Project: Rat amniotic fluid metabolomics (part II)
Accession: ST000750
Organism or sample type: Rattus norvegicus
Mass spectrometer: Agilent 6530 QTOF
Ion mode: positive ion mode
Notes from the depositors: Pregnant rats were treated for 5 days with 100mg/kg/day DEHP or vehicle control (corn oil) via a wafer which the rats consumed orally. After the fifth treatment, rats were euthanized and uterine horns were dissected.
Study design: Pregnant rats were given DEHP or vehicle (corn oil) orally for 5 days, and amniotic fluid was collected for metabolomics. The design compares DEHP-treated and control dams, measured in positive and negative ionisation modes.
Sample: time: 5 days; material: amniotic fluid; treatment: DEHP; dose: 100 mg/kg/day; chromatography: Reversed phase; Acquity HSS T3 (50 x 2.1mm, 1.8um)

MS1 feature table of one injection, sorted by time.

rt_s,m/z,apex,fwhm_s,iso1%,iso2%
1508,290.931,2.1e3,10,-,-
1508,112.987,3.2e3,31,-,-
1509,127.957,8.5e3,4,-,-
1509,702.545,8.5e3,5,51,-
1509,370.750,7.4e3,5,56,-
1509,637.481,4.4e3,5,52,22
1509,127.980,5.6e3,4,-,-
1509,804.625,5.6e3,4,49,-
1509,724.528,4.3e3,5,53,-
1509,775.566,3.1e3,4,-,-
1509,128.979,2.3e3,11,-,-
1510,395.757,8.0e3,7,50,-
1510,766.571,3.2e3,6,57,-
1510,539.407,3.2e3,9,35,-
1510,170.989,2.0e3,12,-,-
1510,752.559,8.4e3,6,50,-
1510,379.773,7.5e3,6,49,-
1510,429.373,4.5e3,7,43,-
1510,842.602,2.1e3,8,64,-
1510,973.727,2.1e3,16,-,-
1511,188.977,4.8e3,211,-,-
1511,127.964,8.4e3,3,-,-
1511,882.761,6.9e3,16,-,-
1511,796.584,4.3e3,7,58,-
1511,161.971,2.3e3,20,-,-
1511,128.976,2.1e3,7,-,-
1512,167.064,4.6e3,7,-,-
1512,931.770,2.0e3,17,-,-
1512,290.934,2.2e3,8,-,-
1512,295.195,2.1e3,15,-,-
1513,406.777,2.2e3,5,72,-
1513,881.757,1.1e4,16,-,-
1514,883.763,2.6e3,17,36,-
1514,827.707,2.1e3,16,53,-
1514,857.741,2.1e3,12,-,-
1514,798.546,6.7e3,5,50,29
1514,304.947,2.0e3,9,-,-
1515,369.352,5.1e3,78,-,-
1515,185.110,4.7e3,32,-,-
1515,229.943,2.5e3,48,-,-
